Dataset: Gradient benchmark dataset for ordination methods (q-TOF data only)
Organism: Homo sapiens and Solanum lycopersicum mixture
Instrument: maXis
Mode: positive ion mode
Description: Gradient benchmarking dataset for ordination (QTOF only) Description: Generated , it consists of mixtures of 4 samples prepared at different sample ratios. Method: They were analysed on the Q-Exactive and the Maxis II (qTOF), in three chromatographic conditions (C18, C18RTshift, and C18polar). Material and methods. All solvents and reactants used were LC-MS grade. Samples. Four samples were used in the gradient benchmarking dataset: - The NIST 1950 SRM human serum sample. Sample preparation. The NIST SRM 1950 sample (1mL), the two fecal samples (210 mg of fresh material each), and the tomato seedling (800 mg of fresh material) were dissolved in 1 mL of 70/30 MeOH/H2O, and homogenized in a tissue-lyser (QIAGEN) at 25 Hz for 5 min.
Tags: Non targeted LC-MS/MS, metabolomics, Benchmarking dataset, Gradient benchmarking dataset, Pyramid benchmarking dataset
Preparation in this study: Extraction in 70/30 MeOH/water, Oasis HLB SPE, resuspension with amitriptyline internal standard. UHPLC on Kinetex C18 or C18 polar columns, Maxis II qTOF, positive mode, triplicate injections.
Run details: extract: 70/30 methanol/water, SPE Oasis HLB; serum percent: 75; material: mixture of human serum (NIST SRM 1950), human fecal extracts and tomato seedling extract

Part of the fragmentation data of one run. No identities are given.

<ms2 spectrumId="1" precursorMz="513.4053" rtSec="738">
<mass>102.087 123.067 184.054 256.259 262.255 283.260 325.170 511.303 511.369 513.411</mass>
<y>6.4 5.6 4.7 12.5 4.9 19.6 6.4 4.8 6.8 100.0</y>
</ms2>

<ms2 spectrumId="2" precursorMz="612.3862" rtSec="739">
<mass>95.083 149.135 182.048 183.052 189.128 194.051 196.064 197.075 250.111 251.118 253.135 496.307 544.335 545.335 556.331 557.352 558.352 612.392</mass>
<y>4.6 3.5 100.0 14.3 4.5 14.4 17.9 5.8 38.1 6.6 4.0 4.6 29.4 12.8 18.1 6.7 5.5 32.7</y>
</ms2>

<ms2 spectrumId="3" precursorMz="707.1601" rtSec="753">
<mass>134.981 147.113 184.072 223.064 300.057 355.070 357.066 358.068 359.025 361.033 495.267 551.332 552.319 595.472 596.470 597.481 607.380 707.167</mass>
<y>5.8 5.8 43.7 5.2 7.3 8.0 10.1 8.4 5.6 6.6 8.5 11.6 5.3 11.4 9.0 6.0 9.2 100.0</y>
</ms2>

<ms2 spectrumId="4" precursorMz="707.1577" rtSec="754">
<mass>184.072 223.062 224.066 225.047 285.011 286.011 287.006 299.061 300.061 301.062 355.069 356.071 357.070 358.064 359.033 361.027 431.088 595.467</mass>
<y>70.3 43.0 46.9 44.2 52.7 29.1 51.5 74.1 44.4 62.1 89.5 65.8 100.0 53.2 36.9 55.7 26.8 27.5</y>
</ms2>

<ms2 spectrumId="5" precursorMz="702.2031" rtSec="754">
<mass>184.072 223.063 224.064 225.045 281.052 285.009 286.011 299.061 300.063 341.018 355.069 356.071 357.066 359.029 360.030 361.027 371.101 429.088</mass>
<y>89.6 42.0 12.4 23.9 10.8 40.3 10.1 61.9 12.3 12.1 100.0 35.8 19.5 47.1 13.4 10.7 22.1 19.1</y>
</ms2>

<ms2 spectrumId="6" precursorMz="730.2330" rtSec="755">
<mass>76.048 134.981 167.056 184.072 285.011 297.085 299.056 355.072 356.018 360.033 361.023 412.295 430.096 468.087 617.455 618.466 686.445 728.562</mass>
<y>5.7 10.2 5.5 100.0 5.7 7.1 11.5 9.0 5.5 7.5 8.3 5.1 6.6 6.0 13.2 6.4 18.2 5.3</y>
</ms2>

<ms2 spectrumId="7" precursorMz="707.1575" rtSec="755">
<mass>184.073 223.064 225.048 285.011 287.007 299.061 300.062 301.059 355.069 356.069 357.068 358.067 359.029 360.030 361.027 373.096 431.087 707.168</mass>
<y>1.7 4.0 3.0 3.1 2.9 4.1 3.1 2.5 5.5 5.1 7.1 2.4 2.6 2.1 4.6 1.5 1.7 100.0</y>
</ms2>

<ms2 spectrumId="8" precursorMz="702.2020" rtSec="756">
<mass>167.055 184.072 223.063 225.043 281.051 285.009 299.061 300.063 301.060 341.017 355.069 356.070 357.068 359.027 360.031 371.101 429.087 430.089</mass>
<y>11.3 38.9 53.1 21.8 13.3 36.6 62.5 17.4 9.5 14.7 100.0 33.0 16.4 51.2 17.8 21.0 15.8 9.2</y>
</ms2>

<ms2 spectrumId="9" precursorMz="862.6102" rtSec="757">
<mass>252.266 253.271 264.268 265.272 282.279 283.281 341.310 490.505 502.496 503.493 520.510 521.509 522.518 844.606 845.630</mass>
<y>7.8 3.2 100.0 19.0 12.4 3.4 2.0 3.3 9.6 2.3 32.4 12.3 3.2 4.0 2.0</y>
</ms2>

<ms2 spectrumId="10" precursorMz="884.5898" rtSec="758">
<mass>123.036 193.125 323.274 325.165 341.277 342.283 357.280 494.262 494.328 495.205 495.327 496.326 850.606 851.595 882.493</mass>
<y>3.4 3.6 8.7 3.8 12.3 5.3 16.6 4.9 100.0 3.8 36.0 4.0 8.7 4.7 4.6</y>
</ms2>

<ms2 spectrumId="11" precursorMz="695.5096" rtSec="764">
<mass>85.062 165.084 184.889 284.811 295.017 305.246 395.270 693.504 695.519</mass>
<y>3.8 3.9 4.6 4.5 4.1 4.4 3.7 7.7 100.0</y>
</ms2>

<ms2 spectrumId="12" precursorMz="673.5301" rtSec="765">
<mass>125.095 145.100 149.133 163.149 184.073 199.144 201.165 215.176 227.180 245.154 309.258 310.262 319.242 337.250 338.259 355.262 356.266 373.274</mass>
<y>6.6 13.0 6.7 8.5 9.3 8.0 5.6 6.5 7.2 25.8 62.0 15.0 7.6 49.1 8.2 100.0 31.6 6.5</y>
</ms2>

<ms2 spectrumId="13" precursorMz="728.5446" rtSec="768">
<mass>133.098 134.979 184.071 259.241 272.258 276.267 277.271 338.312 368.308 369.182 530.482 531.492 548.502 595.481 685.378 685.432 686.435 687.468</mass>
<y>7.6 7.7 49.4 13.4 15.9 100.0 16.3 6.2 7.9 7.3 9.0 9.7 5.3 5.9 5.3 23.8 22.8 5.3</y>
</ms2>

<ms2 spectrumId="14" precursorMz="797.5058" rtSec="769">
<mass>146.100 147.115 179.066 184.070 237.115 335.260 401.216 433.241 475.335 482.279 500.818 519.174 519.291 520.292 538.525 629.467 781.572 794.570</mass>
<y>11.4 16.6 12.3 87.6 11.4 17.6 12.4 18.8 14.4 11.3 11.9 11.6 100.0 29.7 16.8 13.2 11.3 14.9</y>
</ms2>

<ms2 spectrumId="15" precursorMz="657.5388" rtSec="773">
<mass>97.101 135.114 147.118 175.144 187.142 195.134 201.163 203.186 207.133 209.139 215.175 243.208 247.241 261.182 265.255 266.252 357.278 358.282</mass>
<y>6.3 6.8 6.6 8.7 8.1 7.9 12.4 6.5 5.9 5.7 12.6 10.9 12.6 7.8 11.3 10.3 100.0 32.2</y>
</ms2>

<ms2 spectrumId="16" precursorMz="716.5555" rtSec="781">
<mass>165.053 184.072 252.230 252.268 253.273 264.267 265.270 272.252 282.280 305.141 305.173 359.024 506.493 518.496 520.483 536.504 536.542 698.568</mass>
<y>3.4 11.0 3.3 20.8 3.3 100.0 21.6 3.8 9.8 3.2 8.3 2.9 6.8 9.0 5.7 4.7 3.1 3.9</y>
</ms2>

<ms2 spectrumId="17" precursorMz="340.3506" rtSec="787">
<mass>97.063 97.097 100.074 105.062 107.082 114.087 121.101 122.107 130.122 135.116 149.133 168.179 177.165 282.277 321.320</mass>
<y>100.0 75.7 35.1 35.6 46.5 34.3 46.5 33.9 50.2 46.5 55.3 32.2 33.5 32.6 38.1</y>
</ms2>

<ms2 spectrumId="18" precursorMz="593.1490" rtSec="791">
<mass>147.066 167.051 221.081 225.044 239.098 267.998 281.062 285.012 299.063 309.323 310.309 311.314 327.337 331.149 338.331 355.067 356.073 357.061</mass>
<y>7.8 6.4 7.5 12.2 30.2 7.3 7.0 35.2 18.1 19.4 100.0 34.7 28.9 7.4 5.8 19.1 14.1 6.0</y>
</ms2>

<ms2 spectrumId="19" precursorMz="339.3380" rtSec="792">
<mass>93.067 97.063 99.008 102.090 109.095 111.079 111.109 114.086 128.107 135.114 139.110 149.140 163.143 200.208 228.228 261.261 303.301 321.319</mass>
<y>100.0 81.8 50.8 63.6 84.5 75.9 53.5 61.0 69.0 90.4 92.5 66.8 73.8 57.8 48.7 42.8 86.1 53.5</y>
</ms2>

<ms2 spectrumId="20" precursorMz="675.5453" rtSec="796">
<mass>149.131 161.133 163.145 195.135 201.164 215.180 247.169 247.240 261.186 265.252 275.199 283.264 311.277 339.268 340.268 357.278 358.285 359.287</mass>
<y>8.8 6.3 6.6 6.9 6.4 8.6 9.4 5.1 6.7 8.5 9.3 5.5 6.6 10.4 5.0 100.0 15.8 5.6</y>
</ms2>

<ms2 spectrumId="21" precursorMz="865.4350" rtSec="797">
<mass>214.122 323.257 697.540 698.539 699.553</mass>
<y>3.1 4.8 100.0 41.1 10.4</y>
</ms2>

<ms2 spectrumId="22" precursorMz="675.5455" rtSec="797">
<mass>149.131 161.131 163.147 195.138 201.162 215.180 221.152 247.170 247.242 261.184 265.253 275.200 283.262 311.272 321.256 339.267 357.278 358.281</mass>
<y>5.7 5.5 6.9 6.4 5.3 7.2 5.7 11.7 5.0 9.2 7.7 6.5 6.6 5.4 5.9 13.3 100.0 23.6</y>
</ms2>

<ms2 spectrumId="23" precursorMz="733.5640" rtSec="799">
<mass>149.127 177.116 177.160 181.082 184.074 187.148 195.142 217.192 247.167 261.182 319.244 339.272 357.279 358.282 359.293 360.299 731.453 731.541</mass>
<y>9.7 8.7 8.2 6.1 24.9 8.0 10.0 7.4 7.9 7.2 6.8 7.3 100.0 11.3 42.8 6.8 8.4 6.2</y>
</ms2>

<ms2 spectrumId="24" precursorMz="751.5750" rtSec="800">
<mass>149.134 163.151 177.162 195.137 209.144 215.178 221.151 229.193 243.214 247.170 284.817 339.275 347.178 357.276 358.288 359.291 711.390 749.525</mass>
<y>6.6 9.1 9.9 8.5 6.6 9.8 12.2 6.2 10.0 8.4 6.8 10.6 15.0 100.0 18.1 16.3 7.1 10.1</y>
</ms2>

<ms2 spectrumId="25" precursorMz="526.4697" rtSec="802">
<mass>123.043 123.082 169.968 190.901 224.239 225.239 236.238 237.236 254.243 256.077 264.252</mass>
<y>4.0 3.2 3.4 4.1 24.9 4.6 100.0 20.5 11.2 3.3 4.0</y>
</ms2>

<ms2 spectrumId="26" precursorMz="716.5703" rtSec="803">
<mass>149.131 158.077 163.146 184.074 195.139 203.178 213.167 226.140 259.205 266.173 323.271 324.272 341.283 342.284 357.276 416.316 417.321 418.325</mass>
<y>12.8 8.2 19.9 12.4 9.7 8.3 13.0 11.1 9.3 8.8 49.4 12.0 88.5 15.8 19.7 100.0 39.9 9.6</y>
</ms2>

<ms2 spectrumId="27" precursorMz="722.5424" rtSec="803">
<mass>121.105 185.073 205.120 209.080 248.934 495.272 496.268 549.315 551.321 552.334 595.468 607.393 608.399 661.435 663.465 664.441 685.432 722.552</mass>
<y>5.6 6.3 5.5 6.2 5.2 18.9 7.5 5.7 28.8 9.6 9.6 12.3 8.8 6.1 12.3 6.8 27.4 100.0</y>
</ms2>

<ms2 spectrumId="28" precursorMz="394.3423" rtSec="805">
<mass>134.095 135.097 179.064 181.073 322.255 394.346</mass>
<y>18.3 6.5 4.5 4.4 5.2 100.0</y>
</ms2>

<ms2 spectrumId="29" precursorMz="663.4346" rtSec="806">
<mass>193.086 233.116 237.102 307.111 327.075 383.145 437.218 439.205 440.208 495.265 496.193 496.270 497.273 551.332 552.326 607.321 607.389 608.397</mass>
<y>4.3 3.2 3.7 4.5 4.1 18.5 3.4 53.6 17.3 100.0 3.9 36.2 9.0 45.2 22.5 3.6 25.6 17.6</y>
</ms2>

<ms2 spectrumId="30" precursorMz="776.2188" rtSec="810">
<mass>149.040 167.057 184.075 223.062 225.041 281.050 285.011 286.006 299.059 300.062 341.016 355.068 356.073 357.066 359.025 371.104 373.077 429.089</mass>
<y>11.6 10.6 21.8 52.1 18.7 14.8 36.9 15.1 50.9 10.8 13.6 100.0 41.0 22.5 47.8 33.6 10.1 27.6</y>
</ms2>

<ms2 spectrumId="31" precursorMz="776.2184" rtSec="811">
<mass>167.053 223.063 225.042 281.051 285.009 297.085 299.061 300.061 341.019 355.069 356.070 357.068 359.028 360.030 361.026 371.101 372.101 429.086</mass>
<y>11.3 37.1 13.4 12.2 30.3 9.0 51.7 12.9 9.6 100.0 26.6 14.7 38.3 12.1 7.8 22.7 8.5 20.3</y>
</ms2>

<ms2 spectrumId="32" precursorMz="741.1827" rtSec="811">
<mass>149.044 167.055 221.083 225.043 239.095 281.051 282.053 285.011 299.061 300.061 301.060 341.018 344.976 355.069 359.028 360.030 415.036 416.041</mass>
<y>21.5 30.8 8.9 32.2 34.5 31.9 10.1 12.8 100.0 22.2 14.4 12.1 19.1 24.2 53.5 16.4 22.2 10.4</y>
</ms2>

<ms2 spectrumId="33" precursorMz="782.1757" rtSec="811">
<mass>184.073 185.075 223.067 225.056 299.066 300.067 301.062 302.059 355.069 356.072 357.067 358.070 359.032 360.027 361.033 373.096</mass>
<y>100.0 4.8 2.7 2.1 2.9 2.5 3.2 2.0 6.1 4.2 7.0 4.3 2.5 3.2 2.9 3.1</y>
</ms2>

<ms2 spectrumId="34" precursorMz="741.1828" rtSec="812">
<mass>147.065 149.044 167.054 221.085 225.043 239.094 281.050 285.008 299.061 300.063 301.063 341.019 344.976 355.069 359.028 360.030 415.037 416.036</mass>
<y>8.8 21.3 32.9 10.0 26.3 30.2 23.8 16.5 100.0 23.4 14.3 13.4 16.8 16.7 49.8 15.9 18.2 8.8</y>
</ms2>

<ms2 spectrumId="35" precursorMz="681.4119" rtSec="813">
<mass>439.204 457.176 481.216 482.223 495.262 513.235 514.248 535.294 537.276 538.275 551.322 569.299 570.307 591.357 593.334 625.369 647.419 649.401</mass>
<y>15.4 19.7 60.7 16.1 27.0 100.0 24.2 16.7 42.3 16.7 20.9 79.4 29.6 25.8 11.2 22.6 15.4 12.2</y>
</ms2>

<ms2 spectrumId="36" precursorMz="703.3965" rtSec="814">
<mass>184.071 228.148 483.224 497.279 498.267 501.246 589.311 589.522 631.311 645.369 646.368 647.412 671.385 672.377 673.392 685.406 689.397 701.431</mass>
<y>48.9 16.3 8.9 18.8 8.6 5.7 5.8 6.7 7.3 18.6 11.9 5.7 100.0 46.6 13.6 9.3 10.6 18.3</y>
</ms2>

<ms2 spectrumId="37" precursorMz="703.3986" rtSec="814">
<mass>184.073 228.151 483.228 497.277 498.276 573.480 631.308 645.371 646.375 647.352 671.381 672.385 673.381 685.396 686.403 689.397 701.424 703.408</mass>
<y>23.6 16.6 9.8 13.1 6.6 5.6 9.0 22.0 10.4 7.2 100.0 43.1 9.5 7.4 5.7 11.5 7.0 88.7</y>
</ms2>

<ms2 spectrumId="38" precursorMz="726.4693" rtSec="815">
<mass>184.069 495.264 496.271 513.252 551.327 552.329 569.305 570.315 608.359 625.363 626.374 647.415 664.466 681.421 682.424 685.433 686.437 687.442</mass>
<y>14.8 20.0 11.0 17.2 15.2 9.6 32.7 10.9 10.5 39.0 12.3 9.9 8.4 13.0 9.4 100.0 43.1 14.7</y>
</ms2>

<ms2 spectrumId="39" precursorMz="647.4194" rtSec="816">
<mass>149.130 165.084 423.177 479.235 535.300 536.305 591.360 644.524 645.505 647.423</mass>
<y>4.4 4.2 5.4 13.2 5.5 7.1 9.8 4.4 5.1 100.0</y>
</ms2>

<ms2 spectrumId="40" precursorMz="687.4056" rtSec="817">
<mass>123.118 169.026 181.082 184.071 190.903 195.140 239.241 257.156 294.240 311.151 313.265 573.478 575.501 685.369 685.433 685.540 687.414</mass>
<y>2.3 3.7 2.7 6.5 2.8 2.3 2.3 2.1 3.2 2.4 2.4 8.3 4.9 4.6 61.9 2.6 100.0</y>
</ms2>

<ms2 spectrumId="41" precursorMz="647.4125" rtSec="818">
<mass>195.104 289.107 291.078 323.218 367.110 379.288 423.176 479.170 479.234 480.236 481.256 535.295 536.294 591.362 592.358 593.356 644.526 647.422</mass>
<y>1.2 1.4 1.9 1.6 4.0 1.7 13.4 1.7 14.2 2.9 1.7 16.0 4.2 6.9 3.5 1.5 1.3 100.0</y>
</ms2>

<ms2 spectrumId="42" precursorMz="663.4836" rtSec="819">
<mass>383.143 421.268 439.203 440.200 479.235 495.265 496.271 497.247 535.297 551.329 552.336 576.464 591.354 607.391 608.397 647.424 648.421 663.483</mass>
<y>8.6 6.9 35.1 12.6 8.8 100.0 33.0 16.6 9.8 57.0 19.3 8.5 14.6 29.7 12.9 9.4 8.0 54.3</y>
</ms2>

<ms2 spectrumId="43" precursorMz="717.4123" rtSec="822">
<mass>214.130 217.120 402.285 416.303 441.212 481.249 497.280 498.278 514.239 661.417 669.402 670.406 671.413 687.414 688.432 702.402 703.406 704.400</mass>
<y>7.2 6.9 20.0 8.6 13.0 8.9 27.8 15.7 9.7 8.8 92.3 59.9 20.2 10.7 8.5 100.0 55.9 19.7</y>
</ms2>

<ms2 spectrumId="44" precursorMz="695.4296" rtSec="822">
<mass>190.901 397.123 403.211 417.265 423.173 453.176 479.233 480.235 509.234 535.297 536.298 565.311 591.360 592.362 593.361 634.401 647.418 648.430</mass>
<y>5.9 6.9 5.8 5.7 9.9 11.3 38.8 21.4 7.6 100.0 25.9 9.2 55.9 25.1 5.4 5.0 45.7 21.6</y>
</ms2>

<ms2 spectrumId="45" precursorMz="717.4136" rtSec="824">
<mass>228.148 402.287 416.307 481.248 497.279 498.282 514.241 613.335 655.393 669.402 670.409 671.410 687.412 688.417 702.401 703.405 704.407 717.423</mass>
<y>6.7 16.0 10.9 7.0 25.6 10.3 7.0 7.0 6.2 97.4 53.1 12.3 11.3 8.0 100.0 48.8 11.0 10.8</y>
</ms2>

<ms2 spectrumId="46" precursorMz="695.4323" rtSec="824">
<mass>403.204 423.174 453.182 479.234 480.242 509.242 510.247 527.256 535.295 536.298 565.307 583.317 591.361 592.362 639.386 647.423 648.423 649.428</mass>
<y>6.9 17.1 9.2 42.2 13.0 15.6 7.6 20.2 100.0 30.2 9.1 15.1 75.9 24.6 8.2 52.1 26.1 8.1</y>
</ms2>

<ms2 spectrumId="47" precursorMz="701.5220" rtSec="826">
<mass>184.074 299.228 323.251 401.265 402.266 403.277 599.504 699.526 701.530</mass>
<y>3.5 2.7 7.2 100.0 27.9 2.0 2.0 2.0 64.4</y>
</ms2>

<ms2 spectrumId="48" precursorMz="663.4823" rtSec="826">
<mass>128.030 383.138 403.253 421.266 422.271 439.204 440.212 495.266 496.272 497.270 551.329 552.329 576.470 577.476 607.391 608.400 645.488 663.489</mass>
<y>4.3 6.6 3.9 17.0 7.5 21.0 10.8 69.9 21.4 4.4 31.2 13.9 17.0 3.6 10.4 4.4 4.0 100.0</y>
</ms2>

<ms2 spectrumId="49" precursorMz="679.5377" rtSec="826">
<mass>95.047 105.069 113.058 121.101 123.115 131.085 135.115 145.098 147.115 175.147 185.135 219.210 223.166 245.222 283.243 301.251 302.255 319.261</mass>
<y>11.9 14.8 54.7 12.1 13.1 13.0 10.7 9.6 13.3 9.4 12.0 21.9 11.9 10.7 19.4 100.0 27.8 43.2</y>
</ms2>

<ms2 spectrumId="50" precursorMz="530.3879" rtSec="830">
<mass>123.040 136.085 149.095 164.083 165.091 205.135 238.252 247.103 256.263 265.109 266.109 430.380 431.384</mass>
<y>7.2 8.6 8.3 24.2 100.0 5.5 8.7 5.4 12.0 28.8 6.1 49.2 19.9</y>
</ms2>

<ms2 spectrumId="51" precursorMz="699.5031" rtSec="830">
<mass>125.019 253.104 299.231 303.229 321.240 322.252 323.246 341.240 365.154 401.265 402.273 403.267 415.237 496.258 536.304 592.366 641.506 648.443</mass>
<y>5.7 2.8 4.2 2.9 37.6 6.2 3.4 2.9 3.1 100.0 15.9 5.0 2.6 2.7 2.7 3.3 4.0 2.7</y>
</ms2>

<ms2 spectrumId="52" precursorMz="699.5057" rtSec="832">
<mass>95.081 113.056 123.115 137.137 184.068 219.215 319.272 321.238 322.246 323.250 401.269 402.270 418.269 459.267 536.290 573.483 597.483 697.493</mass>
<y>2.7 3.2 3.8 3.0 5.3 2.5 2.5 47.1 9.9 5.0 100.0 19.1 2.5 2.5 4.3 2.5 8.3 5.3</y>
</ms2>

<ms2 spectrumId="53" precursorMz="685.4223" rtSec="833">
<mass>95.085 123.036 139.074 163.071 166.128 168.112 186.137 201.174 261.195 263.236 297.282 337.270 353.065 353.170 573.488 575.498</mass>
<y>38.0 21.4 25.5 30.1 26.3 25.8 23.0 22.2 26.8 31.2 20.9 29.3 22.5 27.7 100.0 33.3</y>
</ms2>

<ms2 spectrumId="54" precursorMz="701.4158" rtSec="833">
<mass>123.039 125.018 184.070 293.186 321.243 322.250 341.240 367.169 401.262 402.270 403.266 515.257 589.466 611.548 672.396 698.516 699.523</mass>
<y>9.8 8.9 22.0 8.8 36.2 8.4 7.6 8.1 100.0 18.6 10.4 7.5 8.0 7.5 10.9 7.7 76.0</y>
</ms2>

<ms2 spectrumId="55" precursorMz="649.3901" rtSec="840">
<mass>251.044 307.108 331.114 363.171 387.173 388.178 389.173 419.236 481.210 495.261 496.273 535.296 537.279 538.282 593.342 594.347 647.426 649.394</mass>
<y>10.2 16.0 10.7 56.3 51.8 11.9 12.6 14.7 26.3 9.6 13.8 8.4 100.0 36.2 34.9 25.7 32.4 17.7</y>
</ms2>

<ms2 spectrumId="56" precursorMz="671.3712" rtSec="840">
<mass>123.039 128.066 149.039 211.094 235.127 281.053 522.405 609.474 669.511</mass>
<y>26.4 27.0 27.7 29.9 27.7 29.9 35.8 35.5 100.0</y>
</ms2>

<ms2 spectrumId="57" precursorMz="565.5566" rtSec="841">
<mass>95.083 109.028 281.293 282.239 282.278 283.284 284.279 299.303 309.323 310.255 310.310 311.310 312.324 327.334 563.382</mass>
<y>5.6 5.1 17.4 6.2 100.0 33.1 6.9 14.9 12.2 6.7 79.7 22.5 6.7 23.8 4.5</y>
</ms2>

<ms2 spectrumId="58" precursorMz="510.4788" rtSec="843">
<mass>81.068 144.091 196.204 208.204 209.210 210.191 224.230 226.216 228.220 236.239 237.241 252.274 254.244 256.264 264.266 283.266 341.132</mass>
<y>3.2 3.2 11.4 100.0 26.9 3.2 4.9 6.9 3.6 26.4 3.7 4.0 5.2 4.8 13.1 3.8 3.2</y>
</ms2>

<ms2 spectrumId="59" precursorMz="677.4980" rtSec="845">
<mass>348.247 435.285 436.285 439.205 493.235 495.273 549.315 550.315 551.334 590.472 591.481 605.372 606.381 659.506 661.391 661.427 675.444 677.506</mass>
<y>7.6 14.5 7.3 4.5 4.6 9.5 12.5 4.0 8.7 15.3 7.6 11.3 5.8 8.9 4.8 7.6 5.2 100.0</y>
</ms2>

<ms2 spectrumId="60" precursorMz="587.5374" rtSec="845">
<mass>123.047 195.097 223.095 475.997 558.015</mass>
<y>15.0 18.3 18.4 14.9 100.0</y>
</ms2>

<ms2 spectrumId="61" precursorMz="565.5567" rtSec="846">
<mass>281.294 282.236 282.280 283.282 284.288 299.305 300.307 309.327 310.310 311.313 327.335 328.334 565.556</mass>
<y>17.4 3.4 100.0 23.1 3.3 14.1 5.7 14.6 93.5 22.1 18.9 3.3 2.4</y>
</ms2>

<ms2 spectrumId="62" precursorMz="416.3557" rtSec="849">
<mass>122.071 123.081 135.079 150.068 151.074 152.080 163.074 164.082 177.090 178.096 191.105 192.108 205.123</mass>
<y>5.2 7.4 3.2 19.5 100.0 14.1 3.4 4.3 7.7 2.5 16.7 5.3 6.0</y>
</ms2>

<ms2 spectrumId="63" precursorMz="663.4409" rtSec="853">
<mass>147.113 163.084 307.107 319.254 337.178 383.136 439.198 440.207 495.262 496.271 497.274 551.325 552.328 607.390 608.399 609.402 663.434</mass>
<y>2.6 2.3 2.4 2.4 2.3 11.9 37.0 9.0 100.0 33.1 5.9 60.3 19.5 27.9 9.6 2.3 10.7</y>
</ms2>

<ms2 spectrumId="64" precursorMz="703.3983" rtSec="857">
<mass>134.980 140.081 483.228 576.524 632.305 643.519 645.368 646.360 647.376 655.340 671.257 671.383 672.393 673.394 685.400 700.420 701.426 701.549</mass>
<y>6.5 5.8 21.8 7.5 5.9 6.2 16.8 9.7 7.3 9.9 6.7 100.0 55.5 14.8 17.8 10.1 46.6 6.1</y>
</ms2>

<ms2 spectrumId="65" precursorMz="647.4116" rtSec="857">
<mass>363.181 387.177 403.203 423.170 424.171 479.233 480.233 481.222 535.294 536.254 536.299 537.275 537.307 591.291 591.358 592.359 593.360 645.494</mass>
<y>3.9 3.5 7.2 13.7 5.7 28.5 9.5 4.4 100.0 3.7 31.0 5.6 4.3 7.5 76.7 36.1 7.9 5.4</y>
</ms2>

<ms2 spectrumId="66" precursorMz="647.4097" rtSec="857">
<mass>367.109 423.170 424.170 479.158 479.235 480.237 535.213 535.298 536.197 536.298 537.287 591.248 591.360 592.361 593.367</mass>
<y>3.3 13.7 5.6 2.9 45.1 10.3 2.5 100.0 2.1 32.3 3.7 2.6 71.8 25.0 6.1</y>
</ms2>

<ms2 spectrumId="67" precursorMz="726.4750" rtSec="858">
<mass>479.221 495.271 496.272 535.297 536.302 551.334 552.327 591.359 592.366 607.371 647.419 648.423 649.440 661.449 683.421 685.436 686.442 687.447</mass>
<y>7.1 16.7 7.5 24.8 7.5 7.8 10.8 45.5 20.2 8.5 100.0 70.5 10.1 9.8 9.3 60.9 14.1 8.6</y>
</ms2>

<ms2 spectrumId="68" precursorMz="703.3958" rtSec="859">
<mass>228.145 277.060 465.219 483.227 484.226 589.298 631.320 645.365 646.376 647.368 671.382 672.387 673.386 685.356 685.401 686.401 700.419 701.438</mass>
<y>3.4 6.0 3.6 17.6 5.4 3.4 3.3 17.9 6.9 5.3 100.0 34.2 12.5 3.5 10.8 8.3 4.0 22.4</y>
</ms2>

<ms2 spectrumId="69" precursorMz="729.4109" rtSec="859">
<mass>155.067 165.081 195.087 195.134 479.237 535.294 536.290 591.353 592.365 647.421 648.427 649.431 683.425 684.426 685.370 685.434 686.436 687.439</mass>
<y>6.2 7.9 7.1 10.5 8.2 29.5 7.2 28.2 29.7 100.0 78.1 11.2 42.1 19.2 8.0 55.6 48.0 10.8</y>
</ms2>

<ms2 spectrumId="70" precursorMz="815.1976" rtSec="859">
<mass>149.046 167.054 221.085 225.041 239.097 281.053 285.008 286.020 299.060 300.064 301.064 355.071 356.071 357.066 359.028 360.028 415.038 418.991</mass>
<y>18.2 33.5 20.6 30.9 54.4 12.7 39.1 10.8 93.7 27.1 11.0 100.0 31.1 18.9 34.5 19.2 26.7 14.6</y>
</ms2>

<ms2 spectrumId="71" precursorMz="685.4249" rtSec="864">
<mass>123.042 175.145 193.082 231.101 304.270 311.242 323.132 414.304 573.484 575.497 647.381 683.510 683.531 685.433</mass>
<y>9.6 3.1 3.1 2.7 6.1 2.7 2.6 3.4 5.2 3.8 2.6 2.7 4.6 100.0</y>
</ms2>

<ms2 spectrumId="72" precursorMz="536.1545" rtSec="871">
<mass>123.041 147.065 149.044 167.054 223.064 239.097 281.052 282.278 283.038 283.286 299.062 300.062 301.060 326.968 336.808 344.975 359.035 415.041</mass>
<y>7.1 7.9 16.4 41.7 9.6 16.8 17.4 32.1 7.2 6.5 100.0 31.5 27.2 6.8 6.9 14.8 10.6 6.6</y>
</ms2>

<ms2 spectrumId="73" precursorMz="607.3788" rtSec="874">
<mass>197.077 327.077 383.139 384.146 439.202 440.163 440.206 441.213 495.151 495.267 496.262 497.267 551.321 552.336 605.427</mass>
<y>4.7 8.3 10.2 6.6 40.5 7.9 5.9 6.5 5.7 100.0 20.4 5.9 12.4 6.0 5.0</y>
</ms2>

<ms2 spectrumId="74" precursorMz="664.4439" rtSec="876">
<mass>383.141 384.143 439.204 440.146 440.203 495.196 495.264 496.267 497.268 551.187 551.329 552.334 553.328 607.392 608.398</mass>
<y>10.1 3.1 31.2 2.2 10.4 4.5 100.0 33.6 4.7 2.1 46.3 19.1 2.5 15.9 6.0</y>
</ms2>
